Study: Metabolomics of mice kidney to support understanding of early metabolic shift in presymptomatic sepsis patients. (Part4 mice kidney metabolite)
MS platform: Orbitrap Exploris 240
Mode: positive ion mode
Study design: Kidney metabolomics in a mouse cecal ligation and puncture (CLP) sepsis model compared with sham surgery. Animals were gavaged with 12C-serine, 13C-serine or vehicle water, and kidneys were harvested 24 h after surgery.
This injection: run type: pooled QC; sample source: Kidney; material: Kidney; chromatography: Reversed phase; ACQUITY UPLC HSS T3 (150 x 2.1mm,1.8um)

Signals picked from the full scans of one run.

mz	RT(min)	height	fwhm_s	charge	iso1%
295.165	6.33	1.3e6	3	-	-
460.313	6.33	1.3e6	3	-	-
659.614	6.33	1.3e6	3	2	46
659.366	6.33	1.0e6	3	2	110
379.712	6.33	9.8e5	3	-	-
452.730	6.33	9.8e5	3	2	47
673.039	6.33	9.7e5	3	3	87
239.137	6.33	9.6e5	3	-	-
687.032	6.33	6.8e5	3	3	96
359.265	6.33	6.6e5	3	-	-
612.845	6.33	6.3e5	3	1	23
642.315	6.33	5.2e5	3	-	-
264.181	6.33	4.9e5	3	-	-
402.200	6.33	4.8e5	3	-	-
878.814	6.33	4.4e5	3	3	141
250.681	6.33	3.8e5	5	-	-
390.211	6.33	3.6e5	3	-	-
488.788	6.33	3.4e5	3	-	-
322.174	6.33	2.7e5	4	-	-
259.105	6.34	2.1e6	3	-	-
898.832	6.34	1.2e6	3	-	-
898.632	6.34	1.2e6	3	-	-
899.032	6.34	8.3e5	3	-	-
898.431	6.34	6.8e5	3	1	48
387.272	6.34	6.8e5	3	-	-
593.780	6.34	6.5e5	3	-	-
899.232	6.34	5.5e5	3	-	-
353.722	6.34	4.9e5	3	-	-
199.144	6.34	3.1e5	4	-	-
866.687	6.34	2.8e5	3	-	-
183.102	6.34	2.8e5	5	-	-
130.159	6.35	1.8e6	3	-	-
459.941	6.35	1.1e6	3	3	79
678.339	6.35	1.0e6	3	2	64
292.129	6.35	6.9e5	3	-	-
557.949	6.35	6.7e5	3	3	115
372.214	6.35	5.8e5	3	-	-
689.407	6.35	5.5e5	3	2	83
633.678	6.35	2.9e5	3	3	129
546.268	6.35	2.6e5	3	-	-
172.133	6.35	2.4e5	4	-	-
627.839	6.36	2.1e6	3	-	-
299.700	6.36	1.7e6	2	2	35
627.591	6.36	1.6e6	3	2	52
573.814	6.36	1.6e6	3	2	66
460.241	6.36	1.6e6	3	-	-
726.895	6.36	1.2e6	3	2	67
590.334	6.36	1.0e6	3	3	103
452.255	6.36	9.9e5	3	2	53
821.444	6.36	8.4e5	3	2	79
467.734	6.36	7.9e5	3	-	-
620.375	6.36	6.3e5	3	-	-
482.223	6.36	6.0e5	3	-	-
187.108	6.36	6.0e5	3	-	-
836.785	6.36	5.9e5	3	-	-
503.324	6.36	5.8e5	3	-	-
435.264	6.36	5.5e5	3	-	-
561.957	6.36	5.1e5	3	3	114
547.966	6.36	4.9e5	3	3	88
638.320	6.36	4.3e5	3	-	-
521.263	6.36	3.5e5	4	-	-
517.270	6.36	3.3e5	3	-	-
202.107	6.36	2.9e5	3	-	-
731.728	6.36	2.5e5	3	-	-
522.291	6.37	1.2e6	3	3	83
483.293	6.37	1.1e6	3	-	-
654.786	6.37	1.1e6	2	2	55
507.267	6.37	1.1e6	3	2	53
287.137	6.37	9.7e5	3	-	-
261.127	6.37	7.2e5	3	-	-
346.180	6.37	6.2e5	3	-	-
657.430	6.37	6.1e5	3	-	-
855.218	6.37	5.9e5	3	-	-
617.137	6.37	5.9e5	3	2	108
563.851	6.37	5.8e5	3	-	-
855.419	6.37	5.6e5	3	-	-
593.317	6.37	5.5e5	3	2	52
447.270	6.37	5.4e5	3	-	-
373.245	6.37	5.3e5	3	-	-
424.482	6.37	4.9e5	3	-	-
604.347	6.37	4.9e5	2	-	-
707.894	6.37	4.7e5	3	2	87
505.276	6.37	4.1e5	3	-	-
395.727	6.37	3.8e5	3	2	53
492.289	6.37	3.7e5	3	-	-
497.235	6.37	3.6e5	3	-	-
475.612	6.37	3.2e5	3	-	-
375.224	6.37	2.7e5	4	-	-
395.227	6.37	2.6e5	3	-	-
404.193	6.39	1.3e6	3	-	-
329.150	6.39	1.2e6	3	-	-
272.186	6.39	1.1e6	3	-	-
333.156	6.39	1.0e6	3	-	-
505.256	6.39	8.7e5	3	3	91
617.388	6.39	7.6e5	3	2	45
628.692	6.39	5.9e5	3	-	-
387.224	6.39	5.1e5	3	-	-
426.175	6.39	4.8e5	3	-	-
253.164	6.39	4.1e5	3	-	-
482.740	6.39	3.3e5	3	-	-
629.026	6.39	3.2e5	3	-	-
645.351	6.39	2.9e5	3	-	-
388.184	6.39	2.8e5	5	-	-
417.234	6.39	2.6e5	9	-	-
366.202	6.40	1.6e6	3	1	18
379.222	6.40	1.3e6	3	-	-
332.218	6.40	1.2e6	3	-	-
475.988	6.40	1.1e6	3	2	63
476.238	6.40	1.1e6	3	-	-
393.746	6.40	1.0e6	3	-	-
576.827	6.40	8.7e5	3	2	62
354.200	6.40	6.5e5	3	-	-
532.778	6.40	6.2e5	3	-	-
486.779	6.40	5.8e5	3	-	-
384.887	6.40	5.4e5	3	3	66
950.969	6.40	5.1e5	3	2	114
318.203	6.40	4.2e5	5	-	-
421.281	6.40	3.4e5	5	-	-
484.723	6.40	3.2e5	3	-	-
476.742	6.40	3.0e5	3	-	-
276.134	6.41	1.4e6	3	-	-
610.636	6.41	1.3e6	3	3	97
629.818	6.41	7.6e5	2	2	60
720.889	6.41	7.5e5	3	2	49
627.320	6.41	6.4e5	3	3	102
295.129	6.41	5.5e5	3	-	-
711.873	6.41	3.6e5	3	-	-
621.335	6.41	3.1e5	4	3	124
306.145	6.42	1.4e6	3	-	-
485.810	6.42	9.5e5	3	-	-
620.641	6.42	6.2e5	3	2	101
490.287	6.42	5.9e5	3	-	-
675.026	6.42	4.7e5	3	3	95
513.279	6.42	3.4e5	3	-	-
336.192	6.42	3.2e5	4	-	-
579.293	6.43	1.5e6	3	2	58
402.233	6.43	1.4e6	3	-	-
464.287	6.43	7.2e5	3	-	-
524.598	6.43	4.1e5	4	3	66
686.644	6.43	4.0e5	3	3	113
703.378	6.43	3.7e5	3	-	-
407.229	6.43	3.7e5	3	-	-
584.346	6.43	3.5e5	3	-	-
504.510	6.44	2.0e6	3	-	-
780.947	6.44	1.8e6	3	2	77
474.329	6.44	1.7e6	3	-	-
346.216	6.44	1.4e6	3	2	45
105.033	6.44	1.3e6	3	-	-
180.065	6.44	1.2e6	3	-	-
638.987	6.44	1.2e6	3	3	86
213.160	6.44	1.1e6	5	-	-
701.913	6.44	9.9e5	3	2	51
474.260	6.44	7.2e5	3	2	62
474.511	6.44	6.4e5	3	-	-
423.253	6.44	6.3e5	2	-	-
805.473	6.44	6.0e5	3	2	72
736.076	6.44	5.5e5	3	3	184
525.636	6.44	5.3e5	3	3	87
798.412	6.44	5.1e5	4	-	-
679.672	6.44	5.1e5	2	-	-
686.391	6.44	4.4e5	4	-	-
560.333	6.44	3.4e5	3	-	-
559.649	6.44	3.3e5	3	-	-
844.466	6.44	3.0e5	3	-	-
347.171	6.44	2.7e5	3	-	-
281.150	6.45	1.9e6	3	-	-
324.189	6.45	1.5e6	5	-	-
272.089	6.45	1.4e6	3	-	-
564.343	6.45	9.4e5	3	3	106
657.633	6.45	8.0e5	3	-	-
85.328	6.45	7.4e5	3	-	-
778.937	6.45	7.2e5	3	2	73
613.331	6.45	6.6e5	3	2	60
530.273	6.45	6.2e5	3	3	89
794.907	6.45	6.0e5	3	-	-
519.628	6.45	5.5e5	3	3	105
528.291	6.45	5.1e5	4	-	-
423.510	6.45	5.0e5	3	-	-
202.180	6.45	4.1e5	3	-	-
545.292	6.45	3.7e5	3	-	-
786.395	6.45	3.2e5	4	-	-
609.835	6.45	2.7e5	3	-	-
683.363	6.45	2.6e5	3	-	-
687.378	6.46	1.1e6	3	2	74
458.587	6.46	7.4e5	3	-	-
749.372	6.46	6.2e5	2	-	-
583.377	6.46	5.5e5	5	2	68
316.223	6.46	5.3e5	3	-	-
596.835	6.46	5.0e5	3	-	-
805.164	6.46	5.0e5	3	-	-
706.386	6.46	4.8e5	3	-	-
334.140	6.46	4.3e5	3	-	-
389.588	6.46	3.3e5	5	-	-
619.979	6.46	2.9e5	3	3	178
550.810	6.46	2.8e5	3	-	-
784.083	6.47	1.8e6	3	3	133
567.291	6.47	1.7e6	3	3	97
588.314	6.47	1.0e6	3	2	94
474.292	6.47	6.9e5	3	-	-
695.872	6.47	4.4e5	3	-	-
